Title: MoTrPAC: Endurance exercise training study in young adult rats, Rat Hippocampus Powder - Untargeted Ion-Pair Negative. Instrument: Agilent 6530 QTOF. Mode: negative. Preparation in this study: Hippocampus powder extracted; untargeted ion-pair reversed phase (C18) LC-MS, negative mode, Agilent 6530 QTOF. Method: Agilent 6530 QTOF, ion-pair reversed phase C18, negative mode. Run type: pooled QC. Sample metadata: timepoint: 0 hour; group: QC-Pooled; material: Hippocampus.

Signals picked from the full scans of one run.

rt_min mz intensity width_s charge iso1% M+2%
10.37 752.097 3.2e3 6 - - -
10.37 875.146 2.4e3 7 1 48 -
10.37 643.080 2.4e3 5 - - -
10.37 724.112 2.1e3 6 1 54 -
10.37 723.113 2.0e3 7 - - -
10.37 741.123 1.5e3 9 - - -
10.37 774.075 1.4e3 5 - - -
10.37 745.099 1.1e3 8 - - -
10.37 784.145 1.0e3 11 - - -
10.37 432.025 9.6e2 5 - - -
10.39 1078.168 3.3e3 6 1 56 22
10.39 695.103 3.2e3 7 1 31 -
10.39 730.116 2.9e3 6 - - -
10.39 941.212 2.2e3 5 - - -
10.39 1037.178 2.2e3 5 1 53 49
10.39 963.196 1.9e3 5 - - -
10.39 388.059 1.6e3 5 - - -
10.39 760.106 1.5e3 8 1 57 -
10.39 627.146 1.4e3 16 - - -
10.39 410.043 1.4e3 5 - - -
10.39 859.185 1.4e3 7 - - -
10.39 1059.165 1.3e3 8 1 68 -
10.39 548.157 1.1e3 5 - - -
10.39 814.153 9.4e2 6 - - -
10.39 682.183 9.1e2 6 - - -
10.41 993.179 4.3e3 6 - - -
10.41 593.158 4.1e3 6 1 42 -
10.41 1021.177 3.8e3 6 1 47 32
10.41 1056.188 3.2e3 5 - - -
10.41 96.010 3.2e3 5 - - -
10.41 650.147 3.1e3 5 - - -
10.41 403.009 2.9e3 12 1 24 -
10.41 749.114 2.7e3 5 - - -
10.41 1075.185 2.6e3 5 1 43 -
10.41 128.036 2.6e3 5 - - -
10.41 665.064 2.4e3 6 - - -
10.41 667.106 2.4e3 6 1 40 -
10.41 347.047 2.4e3 7 - - -
10.41 1158.133 2.1e3 6 - - -
10.41 949.212 2.1e3 5 1 41 -
10.41 626.145 2.0e3 14 - - -
10.41 637.123 1.6e3 5 - - -
10.41 991.138 1.5e3 6 - - -
10.41 226.036 1.4e3 4 - - -
10.41 1174.128 1.3e3 4 1 61 -
10.41 665.151 1.2e3 6 - - -
10.41 695.161 1.2e3 8 - - -
10.41 1031.219 1.2e3 6 - - -
10.41 1160.207 1.2e3 8 - - -
10.41 1188.443 1.1e3 5 - - -
10.41 812.220 1.1e3 9 - - -
10.41 125.907 1.0e3 4 - - -
10.41 1100.154 1.0e3 6 - - -
10.41 1097.172 1.0e3 4 1 94 -
10.41 746.112 9.8e2 4 - - -
10.41 862.369 9.6e2 6 - - -
10.41 771.097 9.2e2 5 1 77 -
10.41 969.155 9.2e2 7 - - -
10.42 146.046 3.3e3 6 - - -
10.42 832.062 3.1e3 7 1 25 -
10.42 68.411 3.0e3 6 - - -
10.42 95.349 2.7e3 5 - - -
10.42 95.445 2.1e3 6 - - -
10.42 727.128 2.0e3 7 - - -
10.42 68.495 2.0e3 6 - - -
10.42 95.159 1.9e3 4 - - -
10.42 848.059 1.9e3 9 1 36 -
10.42 70.078 1.8e3 7 - - -
10.42 67.995 1.7e3 7 - - -
10.42 933.245 1.7e3 5 - - -
10.42 728.124 1.7e3 5 - - -
10.42 976.218 1.6e3 6 - - -
10.42 1053.198 1.4e3 7 1 57 -
10.42 69.909 1.4e3 8 - - -
10.42 97.449 1.2e3 4 - - -
10.42 757.158 1.2e3 7 - - -
10.42 95.635 9.6e2 5 - - -
10.42 128.252 9.3e2 4 - - -
10.44 812.152 2.7e3 11 1 53 -
10.44 95.253 2.1e3 6 - - -
10.44 69.994 2.1e3 7 - - -
10.44 661.127 1.9e3 9 - - -
10.44 68.206 1.5e3 7 - - -
10.44 68.578 1.5e3 5 - - -
10.44 95.540 1.5e3 6 - - -
10.44 97.353 1.3e3 6 - - -
10.44 1138.224 1.3e3 9 - - -
10.44 823.155 1.1e3 6 - - -
10.44 68.121 1.1e3 5 - - -
10.44 776.157 9.6e2 5 - - -
10.45 70.162 1.4e3 10 - - -
10.45 739.107 1.3e3 10 - - -
10.45 70.245 1.2e3 8 - - -
10.45 740.111 1.2e3 5 - - -
10.47 1114.210 3.6e3 4 1 55 -
10.47 1136.193 3.2e3 4 - - -
10.47 1013.175 2.3e3 10 1 39 -
10.49 1013.182 2.2e3 7 1 40 -
10.49 832.103 1.9e3 4 1 37 -
10.49 587.098 1.3e3 7 - - -
10.49 671.206 1.0e3 5 - - -
10.50 810.123 4.1e3 6 1 37 -
10.50 1150.179 1.9e3 6 1 61 -
10.50 705.118 1.8e3 7 - - -
10.50 802.059 1.0e3 8 - - -
10.50 743.029 9.8e2 5 - - -
10.52 1194.143 1.7e3 7 1 60 -
10.52 1172.162 1.6e3 7 1 48 -
10.52 889.098 1.3e3 9 1 68 -
10.52 693.190 1.3e3 4 - - -
10.52 617.119 1.1e3 7 - - -
10.54 713.258 4.3e3 6 1 41 21
10.54 830.191 3.5e3 5 1 32 -
10.54 709.091 3.5e3 9 1 55 23
10.54 854.130 3.4e3 9 1 43 -
10.54 345.134 3.1e3 7 1 31 -
10.54 782.061 3.0e3 7 - - -
10.54 595.138 2.8e3 8 - - -
10.54 695.282 2.6e3 7 1 44 -
10.54 528.054 1.3e3 6 - - -
10.54 653.234 1.3e3 8 - - -
10.54 731.073 1.3e3 7 - - -
10.54 561.991 1.2e3 8 - - -
10.54 985.055 1.2e3 6 - - -
10.54 826.021 1.2e3 6 - - -
10.54 1007.044 9.2e2 9 - - -
10.55 991.085 4.0e3 7 - - -
10.55 427.137 2.1e3 7 - - -
10.55 430.112 2.0e3 7 - - -
10.55 876.114 1.7e3 8 - - -
10.55 804.043 1.6e3 5 - - -
10.55 509.141 1.5e3 8 - - -
10.55 795.260 1.4e3 5 1 64 -
10.55 798.232 1.3e3 5 - - -
10.55 937.148 9.6e2 4 - - -
10.55 911.080 9.5e2 9 - - -
10.55 803.111 9.2e2 7 - - -
10.57 569.027 1.4e3 7 - - -
10.57 445.060 1.2e3 7 - - -
10.57 654.004 1.0e3 8 - - -
10.59 694.291 1.6e3 4 - - -
10.60 1064.080 1.4e3 5 - - -
10.60 1086.062 1.3e3 5 - - -
10.62 218.031 2.6e3 8 - - -
10.64 622.990 2.9e3 6 - - -
10.64 686.038 1.8e3 7 1 37 -
10.64 909.096 1.2e3 7 - - -
10.65 665.067 9.7e2 8 - - -
10.67 887.117 2.5e3 9 1 47 -
10.69 1036.173 1.3e3 6 1 51 -
10.70 497.065 2.4e3 7 1 47 23
10.70 521.984 2.3e3 14 1 22 -
10.70 533.175 1.6e3 7 - - -
10.70 1057.154 1.4e3 7 1 46 -
10.72 558.064 2.1e3 10 1 27 -
10.72 544.050 1.6e3 7 - - -
10.72 891.108 1.6e3 7 1 63 -
10.72 828.112 1.4e3 6 - - -
10.74 146.966 3.5e3 11 - - -
10.74 1035.172 2.0e3 7 - - -
10.74 732.103 1.5e3 13 - - -
10.74 869.125 1.0e3 8 1 68 -
10.74 745.033 9.2e2 9 - - -
10.75 621.037 1.7e3 11 - - -
10.75 660.011 1.6e3 8 - - -
10.75 630.086 1.6e3 5 - - -
10.79 744.086 9.4e2 13 - - -
10.80 707.076 2.2e3 5 1 47 -
10.80 981.073 1.7e3 7 - - -
10.80 826.013 1.2e3 4 - - -
10.80 514.038 1.2e3 8 - - -
10.80 1050.128 1.1e3 4 1 49 -
10.80 1127.201 9.3e2 4 1 60 -
10.80 679.079 9.1e2 4 - - -
10.82 685.095 4.0e3 6 1 42 -
10.82 1006.165 2.5e3 5 1 83 -
10.82 1028.147 2.4e3 4 1 46 -
10.82 419.987 1.9e3 6 - - -
10.82 729.060 1.1e3 6 - - -
10.84 302.052 4.2e3 7 1 12 -
10.84 1192.089 3.8e3 6 1 42 -
10.84 432.125 1.7e3 6 - - -
10.84 1170.109 1.3e3 5 - - -
10.84 879.970 1.2e3 6 - - -
10.84 775.177 1.1e3 5 1 56 -
10.85 893.003 2.5e3 8 1 31 -
10.87 827.060 1.6e3 7 - - -
10.87 914.986 9.9e2 7 - - -
10.87 865.012 9.5e2 5 - - -
10.89 603.958 2.2e3 7 - - -
10.89 739.203 1.4e3 10 - - -
10.89 1068.906 1.3e3 7 - - -
10.90 1050.938 3.0e3 7 - - -
10.90 1065.899 2.4e3 6 1 44 -
10.90 521.008 1.9e3 8 - - -
10.90 1072.918 1.5e3 8 - - -
10.90 1028.002 1.4e3 7 - - -
10.90 812.207 1.3e3 14 - - -
10.90 561.907 1.2e3 8 - - -
10.90 1049.984 1.1e3 8 - - -
